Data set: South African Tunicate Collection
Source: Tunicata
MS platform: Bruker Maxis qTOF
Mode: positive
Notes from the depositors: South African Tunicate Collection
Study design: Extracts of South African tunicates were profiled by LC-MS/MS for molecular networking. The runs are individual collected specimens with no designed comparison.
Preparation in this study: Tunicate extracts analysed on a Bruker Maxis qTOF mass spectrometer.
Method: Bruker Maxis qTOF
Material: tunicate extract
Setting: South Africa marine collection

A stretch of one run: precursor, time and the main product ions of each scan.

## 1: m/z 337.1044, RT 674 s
337.105:100 335.330:43 335.260:3 335.219:15 335.181:6 256.267:5 224.132:5 107.090:6

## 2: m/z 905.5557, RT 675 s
905.559:100 903.598:41 902.592:69 901.581:9 846.553:11 845.533:13 843.577:11 842.569:13 782.565:9 734.414:10 733.415:8 728.464:9 563.353:6 526.852:7 406.185:16 405.190:10 375.151:6 368.157:11 367.133:14 350.133:12 349.129:13 342.166:11 332.123:7 331.115:31 325.872:7 324.158:7 321.130:11 314.116:10 305.142:11 303.128:12 285.110:10 239.103:7 235.163:7 231.164:7 213.140:6 153.067:9

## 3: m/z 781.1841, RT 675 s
781.189:100 779.543:9 779.450:7 779.218:5 778.652:8 778.584:6 778.523:9 778.472:7 777.650:4 777.567:12 777.225:6 637.531:5 597.383:6 534.370:6 469.318:8 448.109:4 446.122:4 445.135:5 430.082:5 421.940:6 373.101:11 361.027:9 359.262:4 358.068:4 357.084:10 355.080:7 338.112:7 337.107:17 334.175:4 299.054:5 285.013:4 284.045:5 254.871:7 225.054:4 185.086:5 184.075:21

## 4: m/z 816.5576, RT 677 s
816.558:100 814.545:57 813.699:9 813.559:35 761.521:14 760.493:16 759.501:26 758.538:9 756.533:30 754.545:11 738.538:8 708.402:8 703.431:14 647.366:11 637.502:11 631.489:8 504.533:14 485.301:8 440.277:8 323.153:8 323.114:55 316.149:9 306.110:9 305.105:23 287.093:16 261.111:8 259.091:10 249.111:15 241.091:8 233.172:12 233.124:8 231.106:15 185.079:8 184.076:18

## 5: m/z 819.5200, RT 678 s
819.523:100 817.560:42 816.560:26 762.508:7 761.512:12 760.503:14 759.500:11 757.536:9 707.404:8 703.445:7 700.474:7 699.475:7 649.390:8 647.374:8 644.401:7 509.373:8 453.252:8 445.257:9 379.179:8 361.159:9 324.112:8 323.115:22 322.212:7 306.096:8 305.100:20 288.155:10 287.091:9 277.108:12 265.104:8 260.103:7 259.096:29 237.105:8 235.132:7 227.204:8 194.126:6 184.074:21

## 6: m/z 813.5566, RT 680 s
813.563:100 811.598:23 810.656:15 810.587:16 759.500:21 757.543:21 756.546:39 756.508:28 754.533:16 753.553:23 704.439:16 701.438:16 644.417:55 608.981:17 601.415:19 597.437:20 467.286:27 453.253:26 379.189:49 362.163:46 344.163:16 334.159:26 323.122:30 320.163:19 308.175:18 305.106:23 293.175:24 288.155:22 277.115:23 270.149:20 259.100:22 213.097:18 204.091:33 195.081:20 184.074:35 95.084:20

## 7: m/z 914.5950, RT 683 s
914.594:100 912.928:5 912.646:5 911.612:8 910.582:6 856.581:7 855.580:15 854.580:10 802.521:5 794.548:6 498.662:6 419.197:9 418.185:17 401.179:7 400.177:6 399.141:8 390.197:8 385.242:7 382.174:6 379.209:4 378.186:6 372.181:8 360.177:9 358.154:8 354.173:9 344.189:4 337.154:7 332.189:7 327.170:8 326.175:11 314.180:4 308.170:4 263.086:6 228.137:7 205.052:5 184.072:5

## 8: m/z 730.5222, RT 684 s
730.520:60 728.505:9 727.583:20 727.516:9 726.581:11 674.467:21 673.464:48 622.359:7 621.358:17 618.411:9 617.407:8 562.342:21 561.340:21 509.234:9 465.292:7 450.212:8 449.217:7 447.276:7 409.223:9 354.164:7 353.159:11 298.100:7 297.098:42 280.092:12 279.087:100 261.075:7 251.092:13 235.097:33 233.080:10 217.084:8 215.069:16 208.107:11 207.101:15 205.087:10 189.092:13 161.097:8

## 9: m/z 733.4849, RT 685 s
733.485:100 731.522:7 730.518:7 675.480:3 674.465:7 673.463:15 622.365:3 621.358:10 619.400:2 618.396:5 617.402:5 562.341:4 561.337:14 510.238:2 449.212:4 353.160:3 305.171:2 298.100:3 297.097:9 280.088:6 279.086:28 261.110:3 261.076:6 251.093:4 249.110:2 236.099:2 235.096:12 234.088:2 233.080:7 217.086:5 215.072:2 207.102:6 191.066:2 189.092:2 187.074:2 184.071:2

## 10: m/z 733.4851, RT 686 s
733.487:100 731.525:8 730.522:11 675.468:4 674.465:10 673.463:19 623.374:2 622.363:3 621.360:8 619.405:3 618.402:4 617.398:5 563.350:2 562.346:4 561.339:14 509.237:2 506.281:2 449.217:4 353.162:4 305.171:2 298.101:3 297.099:12 280.090:5 279.087:30 261.076:10 251.093:6 239.090:3 235.098:6 233.081:9 217.086:5 215.070:3 207.102:8 205.085:3 195.100:2 189.091:4 187.078:2

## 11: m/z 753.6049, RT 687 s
753.604:63 751.668:9 751.532:14 751.472:10 750.619:10 750.536:19 749.530:43 738.578:13 737.582:41 736.574:33 712.383:29 711.382:63 710.384:45 709.383:100 695.357:11 693.345:8 689.516:8 576.539:10 575.518:22 574.520:46 446.289:10 396.344:8 395.218:12 386.270:10 300.287:9 274.253:42 258.231:7 257.227:33 215.179:13 179.183:8 173.132:8 148.130:10 145.099:8 133.067:10 132.065:85 109.100:14

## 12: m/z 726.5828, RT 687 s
726.586:100 724.639:63 723.622:45 723.505:25 722.619:32 686.436:24 674.441:30 666.531:41 651.480:18 618.402:46 617.379:24 616.382:30 597.428:20 595.422:27 584.472:20 561.310:21 539.354:54 532.417:20 470.343:27 466.305:19 465.281:21 409.220:36 367.213:28 358.245:20 353.160:44 340.216:21 312.220:19 308.293:29 279.086:61 261.079:28 235.097:50 228.087:24 207.110:19 201.138:19 154.129:21 132.067:49

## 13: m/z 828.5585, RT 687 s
828.561:100 826.571:6 825.583:8 825.536:6 771.556:10 770.553:10 769.547:8 768.545:9 764.571:5 719.470:6 718.462:8 717.449:11 716.435:12 712.485:8 658.422:11 656.406:9 600.353:5 554.386:5 553.390:6 391.199:8 389.197:6 375.169:8 374.161:15 334.163:11 329.172:5 328.155:15 306.166:9 294.175:7 291.187:6 285.166:7 280.174:7 279.083:9 270.144:6 260.161:12 184.072:14 122.092:6

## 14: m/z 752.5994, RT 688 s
752.601:100 750.824:8 750.726:9 750.659:10 750.539:15 750.388:11 749.646:8 749.537:26 749.408:7 748.644:8 748.535:23 737.575:10 736.573:14 713.382:10 712.386:17 711.385:42 710.387:35 709.383:57 690.518:9 636.403:7 603.521:8 575.524:15 574.512:17 554.393:6 476.332:11 379.331:7 308.291:8 275.235:6 273.187:5 265.259:9 262.252:8 257.226:8 241.114:8 227.158:6 184.070:18 132.066:64

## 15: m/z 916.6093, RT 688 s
916.611:100 914.598:71 913.600:5 912.651:14 912.529:5 860.571:9 857.572:9 856.588:18 855.569:10 854.583:5 805.492:6 804.467:6 797.583:6 794.561:6 744.470:7 743.470:7 684.460:8 682.456:6 554.407:5 527.085:6 418.183:5 400.178:7 381.158:7 378.194:24 376.171:5 372.176:7 363.156:5 360.183:18 355.171:7 354.167:10 327.180:6 322.135:6 314.181:8 303.118:6 293.168:6 292.182:5

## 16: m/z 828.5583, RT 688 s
828.560:100 773.518:8 771.560:8 770.548:19 769.536:10 768.538:29 716.433:6 659.433:6 658.436:12 657.419:5 656.422:7 588.316:7 559.863:9 553.391:12 448.234:6 445.248:16 392.175:10 391.223:7 374.165:18 334.200:7 334.162:26 330.174:8 328.157:9 317.187:5 316.158:7 313.178:13 310.145:8 302.177:5 295.128:5 288.160:6 277.112:12 260.161:10 259.101:5 237.079:6 184.068:11 180.104:5

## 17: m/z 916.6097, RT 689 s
916.612:100 914.606:42 913.650:9 913.596:8 912.628:9 858.596:6 857.598:8 856.588:13 855.576:5 854.577:7 798.526:7 796.573:7 661.401:5 573.399:6 548.310:5 512.294:5 507.137:6 495.308:5 421.214:5 379.200:6 378.192:10 376.177:10 371.242:5 362.182:7 360.183:12 355.177:7 354.176:14 339.177:6 332.184:9 331.166:5 321.130:16 316.194:9 314.173:11 303.128:5 298.185:6 288.187:8

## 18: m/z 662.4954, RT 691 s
662.501:100 659.528:6 659.450:6 554.404:5 553.392:14 550.370:20 439.203:5 438.250:9 420.309:10 354.199:9 347.335:9 337.175:5 337.110:5 315.187:4 313.185:13 295.249:6 225.040:6 130.162:6 121.101:6

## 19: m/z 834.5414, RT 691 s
834.538:50 832.586:61 831.580:100 830.574:87 776.514:10 775.541:13 773.520:9 771.568:29 770.555:23 764.565:10 719.447:11 661.448:10 661.392:9 659.421:16 658.434:13 553.386:9 365.145:10 353.227:10 353.176:15 352.175:14 337.128:26 334.168:17 317.160:9 309.126:12 307.174:18 306.169:11 297.135:16 296.126:13 295.118:55 288.158:32 277.111:23 260.173:16 249.117:31 233.122:13 212.128:10 190.171:9

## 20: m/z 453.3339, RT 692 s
453.334:100 413.274:4 411.267:3 311.251:4 205.049:3 189.050:3 188.043:6 187.036:42 186.977:3 135.081:4

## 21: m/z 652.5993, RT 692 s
652.597:51 650.914:6 650.591:5 650.459:24 649.817:7 649.613:4 649.458:100 648.458:15 634.579:7 589.433:5 538.369:6 537.336:19 536.316:7 519.352:5 477.320:6 439.186:5 425.202:8 408.363:5 350.150:6 338.309:6 337.103:9 336.296:5 322.310:6 320.278:5 305.159:5 300.302:5 294.324:5 294.280:5 287.143:9 281.848:7 278.276:6 250.255:9 194.088:6 188.108:7 105.070:5 99.041:5

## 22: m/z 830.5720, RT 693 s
830.569:100 828.557:30 827.721:3 772.549:6 771.557:5 770.551:14 769.535:5 768.537:8 719.451:4 718.445:7 710.526:4 708.533:3 659.433:6 658.422:10 656.411:4 599.411:3 598.406:3 546.302:3 486.280:3 374.157:7 352.174:11 337.127:4 334.164:16 332.149:7 316.151:6 313.126:3 306.170:8 295.116:8 288.156:6 277.107:8 270.147:4 260.167:4 259.095:4 249.110:3 226.124:4 184.075:3

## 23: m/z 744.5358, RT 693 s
744.534:86 742.597:10 742.520:100 741.557:7 740.564:8 709.374:8 687.474:14 685.523:8 636.372:8 635.366:8 633.410:15 632.406:37 631.398:11 630.396:13 575.356:17 556.312:7 521.296:11 520.287:8 518.269:11 515.327:6 317.168:7 269.105:10 262.143:7 252.090:8 251.090:48 233.080:13 207.135:7 207.099:8 205.086:18 187.075:8 184.074:9 153.058:6 122.092:7 118.124:9 117.099:6 97.099:6

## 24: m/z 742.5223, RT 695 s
742.522:100 740.568:6 739.564:5 738.526:5 687.483:22 686.448:5 685.512:8 684.511:8 683.511:5 635.367:16 633.406:9 632.412:12 631.391:8 630.399:20 575.353:13 572.399:11 570.378:6 553.371:8 520.282:7 518.275:9 463.229:7 438.203:5 351.111:7 308.148:10 269.101:16 263.138:6 252.090:11 251.092:75 234.146:5 233.079:17 223.096:15 205.085:32 189.090:7 187.073:6 177.089:6 133.103:10

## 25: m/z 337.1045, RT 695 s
337.105:100 335.302:5 335.164:12 334.347:8 256.270:8

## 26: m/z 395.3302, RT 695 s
395.329:100 393.210:6 199.150:5 185.134:3 159.115:4 157.100:6 121.105:4 106.075:5 88.876:5

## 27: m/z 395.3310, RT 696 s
395.331:100 393.263:5 393.211:20 251.184:4 199.152:4 147.115:4 143.087:4 134.094:4 107.052:7

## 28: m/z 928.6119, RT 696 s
928.608:100 926.643:6 925.631:9 925.520:3 870.614:6 869.598:16 868.593:14 809.564:5 809.495:5 808.574:4 764.563:5 757.469:6 756.472:11 748.545:3 617.426:5 601.564:5 463.655:6 409.214:4 391.191:4 390.189:16 372.180:10 354.172:10 345.186:3 344.186:8 329.184:3 326.179:6 324.211:5 308.167:12 175.070:6

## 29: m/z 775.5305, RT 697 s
775.535:100 773.524:7 772.523:7 772.127:7 771.765:5 771.541:5 719.471:5 667.410:7 665.430:5 664.412:10 663.409:19 645.406:5 608.476:4 492.339:6 470.334:7 439.158:5 371.096:5 332.198:7 297.244:7 184.073:9

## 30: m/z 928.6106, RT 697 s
928.612:100 926.641:4 925.637:9 870.595:7 869.609:10 868.601:16 817.485:4 816.490:3 810.560:3 809.596:3 808.567:4 697.443:4 696.444:5 641.400:3 520.325:3 432.204:3 410.204:4 408.207:4 391.197:7 390.195:15 373.187:5 372.183:13 355.175:6 354.165:4 344.188:12 328.214:3 327.182:3 326.175:12 317.179:5 316.229:3 308.167:5 298.181:3 175.074:3
